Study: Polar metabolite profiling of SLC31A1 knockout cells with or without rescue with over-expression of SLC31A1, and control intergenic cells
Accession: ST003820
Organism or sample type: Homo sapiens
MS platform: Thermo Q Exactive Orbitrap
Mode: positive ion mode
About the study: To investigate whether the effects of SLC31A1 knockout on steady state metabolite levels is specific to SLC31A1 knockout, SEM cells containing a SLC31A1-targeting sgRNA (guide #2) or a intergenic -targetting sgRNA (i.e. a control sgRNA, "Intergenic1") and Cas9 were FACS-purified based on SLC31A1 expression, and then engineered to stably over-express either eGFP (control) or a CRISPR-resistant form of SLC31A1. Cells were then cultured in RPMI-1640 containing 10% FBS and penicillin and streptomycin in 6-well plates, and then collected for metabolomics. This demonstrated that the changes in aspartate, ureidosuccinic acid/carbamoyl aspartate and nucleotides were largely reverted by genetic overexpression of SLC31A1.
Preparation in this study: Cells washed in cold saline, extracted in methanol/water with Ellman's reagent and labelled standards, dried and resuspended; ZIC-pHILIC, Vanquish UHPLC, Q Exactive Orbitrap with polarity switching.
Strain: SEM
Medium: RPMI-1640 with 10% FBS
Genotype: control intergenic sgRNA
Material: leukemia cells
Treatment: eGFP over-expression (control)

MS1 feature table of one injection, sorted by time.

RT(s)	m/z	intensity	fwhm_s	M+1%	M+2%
1023	111.092	1.9e6	69	-	-
1023	374.903	2.5e5	93	-	-
1025	75.055	2.7e5	41	-	-
1033	128.953	2.0e6	47	-	-
1036	445.978	1.7e5	397	-	-
1036	296.926	1.6e5	51	-	-
1036	128.143	1.6e5	449	-	-
1038	143.039	7.7e5	183	-	-
1039	197.017	2.2e5	186	-	-
1041	128.953	2.5e6	8	-	-
1041	87.092	1.8e6	222	-	-
1041	105.066	8.5e5	26	4	-
1041	217.107	4.3e5	390	-	-
1041	392.288	2.4e5	361	-	-
1041	119.040	2.2e5	142	-	-
1041	198.001	1.8e5	193	-	-
1043	135.076	8.8e5	24	-	-
1043	241.154	2.5e5	448	-	-
1047	112.112	1.0e6	169	-	-
1052	130.142	2.8e5	67	-	-
1052	147.162	2.6e5	65	-	-
1056	130.957	1.2e6	5	-	-
1056	140.971	4.7e5	16	-	-
1056	250.177	4.6e5	18	10	-
1056	250.051	2.4e5	8	-	-
1056	226.936	2.3e5	18	-	-
1056	209.126	2.1e5	40	-	-
1057	194.115	1.4e6	21	11	-
1057	180.964	4.9e5	43	-	-
1057	215.223	3.1e5	42	-	-
1057	186.944	2.9e5	14	-	-
1057	261.121	2.9e5	14	-	-
1057	73.084	2.8e5	86	-	-
1057	484.895	2.0e5	10	-	-
1057	358.880	1.8e5	13	-	-
1059	290.884	2.5e5	10	-	-
1059	292.908	2.4e5	8	-	-
1060	166.975	6.2e5	29	-	-
1062	234.929	6.4e5	8	-	-
1062	128.936	3.3e5	10	-	-
1062	113.115	1.5e5	23	-	-
1064	128.994	5.6e5	11	-	-
1064	84.081	3.0e5	25	-	-
1064	234.822	2.6e5	29	-	-
1064	462.925	2.6e5	19	-	-
1064	253.923	2.2e5	10	-	-
1065	128.947	2.2e6	10	-	-
1065	128.913	1.1e6	24	-	-
1065	610.865	7.7e5	22	-	-
1065	128.945	6.0e5	18	-	-
1065	209.972	5.8e5	27	-	-
1065	128.939	5.4e5	19	-	-
1065	234.901	5.2e5	14	-	-
1065	655.832	5.0e5	24	-	-
1065	404.886	4.6e5	21	-	-
1065	332.869	3.9e5	19	-	-
1065	488.869	3.3e5	25	-	-
1065	717.832	2.6e5	21	-	-
1065	484.843	2.5e5	14	-	-
1065	398.872	1.8e5	16	-	-
1067	884.794	1.2e6	24	-	-
1067	319.903	7.9e5	29	-	-
1067	623.829	5.3e5	22	-	-
1067	440.943	4.4e5	33	-	-
1067	921.711	4.1e5	17	-	-
1067	959.756	3.3e5	19	-	-
1067	633.851	3.2e5	27	-	-
1067	236.933	2.6e5	29	-	-
1067	396.848	2.5e5	14	-	-
1068	910.722	1.9e6	16	-	-
1068	541.819	1.4e6	21	-	-
1068	990.759	1.0e6	21	-	-
1068	128.961	1.0e6	27	-	-
1068	749.802	9.2e5	17	-	-
1068	837.729	8.9e5	17	-	-
1068	340.860	7.1e5	25	-	-
1068	170.950	6.9e5	25	-	-
1068	857.739	5.6e5	17	-	-
1068	550.838	5.4e5	16	-	-
1068	128.943	5.3e5	25	-	-
1068	252.025	5.0e5	24	-	-
1068	104.008	5.0e5	27	-	-
1068	769.812	4.9e5	22	-	-
1068	943.692	4.8e5	16	-	-
1068	408.870	4.5e5	25	-	-
1068	879.720	3.9e5	14	-	-
1068	814.277	3.9e5	13	-	-
1068	930.729	3.9e5	14	-	-
1068	70.753	3.7e5	22	-	-
1068	398.841	3.4e5	24	-	-
1068	84.963	3.2e5	19	-	-
1068	316.921	2.4e5	27	-	-
1068	91.859	2.2e5	11	-	-
1068	128.979	2.2e5	17	-	-
1070	932.703	2.4e6	17	-	-
1070	866.726	2.0e6	19	12	26
1070	667.793	1.8e6	16	-	-
1070	822.742	1.4e6	21	-	-
1070	128.992	1.4e6	16	-	-
1070	105.042	1.3e6	27	-	-
1070	976.667	1.3e6	21	-	-
1070	855.767	1.2e6	14	-	-
1070	711.756	1.2e6	14	-	-
1070	815.748	1.2e6	17	-	-
1070	709.784	1.1e6	14	-	-
1070	687.802	1.0e6	19	-	-
1070	835.757	9.8e5	16	-	-
1070	169.980	9.8e5	33	-	-
1070	844.724	9.5e5	19	-	-
1070	751.775	9.2e5	17	-	-
1070	875.776	8.8e5	14	-	-
1070	302.905	7.7e5	22	-	-
1070	784.742	7.6e5	14	-	-
1070	634.820	7.5e5	19	-	-
1070	504.849	7.3e5	24	-	-
1070	292.876	6.0e5	24	-	-
1070	73.196	5.8e5	19	-	-
1070	499.828	5.6e5	21	-	-
1070	423.880	5.5e5	22	-	-
1070	128.968	5.5e5	22	-	-
1070	890.709	5.5e5	19	-	-
1070	572.806	5.2e5	22	-	-
1070	128.937	5.2e5	24	-	-
1070	888.709	4.4e5	21	-	-
1070	73.195	4.4e5	17	-	-
1070	972.721	4.3e5	24	-	-
1070	895.785	4.0e5	19	-	-
1070	859.712	3.9e5	16	-	-
1070	685.829	3.8e5	16	-	-
1070	647.783	3.8e5	16	-	-
1070	286.928	3.5e5	37	-	-
1070	297.921	3.4e5	27	-	-
1070	463.873	3.3e5	21	-	-
1070	242.284	3.3e5	22	-	-
1070	656.831	3.1e5	22	-	-
1070	89.417	3.1e5	13	-	-
1070	413.266	3.0e5	22	-	-
1070	80.085	2.8e5	22	-	-
1070	128.927	2.8e5	24	-	-
1070	519.839	2.7e5	22	-	-
1070	612.838	2.7e5	19	-	-
1070	84.970	2.7e5	22	-	-
1070	529.844	2.7e5	17	-	-
1070	856.267	2.6e5	13	-	-
1070	84.969	2.6e5	21	-	-
1070	91.858	2.0e5	14	-	-
1070	72.758	2.0e5	14	-	-
1070	72.757	1.7e5	17	-	-
1070	82.527	1.7e5	11	-	-
1072	870.703	2.4e6	17	11	-
1072	844.775	2.3e6	19	-	-
1072	950.739	1.7e6	16	-	-
1072	464.858	1.6e6	24	-	-
1072	625.787	1.5e6	13	-	-
1072	605.792	1.5e6	17	-	-
1072	802.784	1.5e6	19	-	-
1072	248.931	1.4e6	25	-	-
1072	740.784	1.4e6	14	-	-
1072	729.793	1.2e6	19	-	-
1072	718.802	1.2e6	19	-	-
1072	866.761	1.1e6	19	-	-
1072	886.766	9.8e5	14	-	-
1072	888.740	9.5e5	17	-	-
1072	897.757	9.2e5	19	-	-
1072	889.748	8.9e5	17	-	-
1072	864.785	8.0e5	22	-	-
1072	707.811	8.0e5	19	-	-
1072	694.848	7.9e5	25	-	-
1072	877.748	7.7e5	11	-	-
1072	645.810	7.5e5	17	-	-
1072	846.749	7.4e5	10	-	-
1072	917.767	7.3e5	17	-	-
1072	939.749	7.2e5	16	-	-
1072	317.916	7.1e5	22	-	-
1072	919.737	6.6e5	11	-	-
1072	853.794	6.6e5	14	-	-
1072	380.849	5.9e5	24	-	-
1072	292.920	5.9e5	27	-	-
1072	806.729	5.0e5	19	-	-
1072	70.754	4.8e5	14	-	-
1072	442.875	4.2e5	17	-	-
1072	731.763	4.2e5	16	-	-
1072	845.276	3.9e5	13	-	-
1072	466.842	3.7e5	16	-	-
1072	838.230	3.7e5	11	-	-
1072	730.294	3.2e5	17	-	-
1072	887.268	3.0e5	11	-	-
1072	77.643	2.9e5	21	-	-
1072	77.642	2.9e5	21	-	-
1072	77.639	2.8e5	17	-	-
1072	553.312	2.8e5	14	-	-
1072	239.089	2.6e5	32	-	-
1072	89.415	2.5e5	17	-	-
1072	80.084	2.4e5	22	-	-
1072	86.973	2.1e5	13	-	-
1073	526.831	2.4e6	22	-	-
1073	848.721	1.4e6	19	-	-
1073	813.775	1.4e6	14	-	-
1073	771.785	1.3e6	19	30	-
1073	234.905	1.2e6	29	-	-
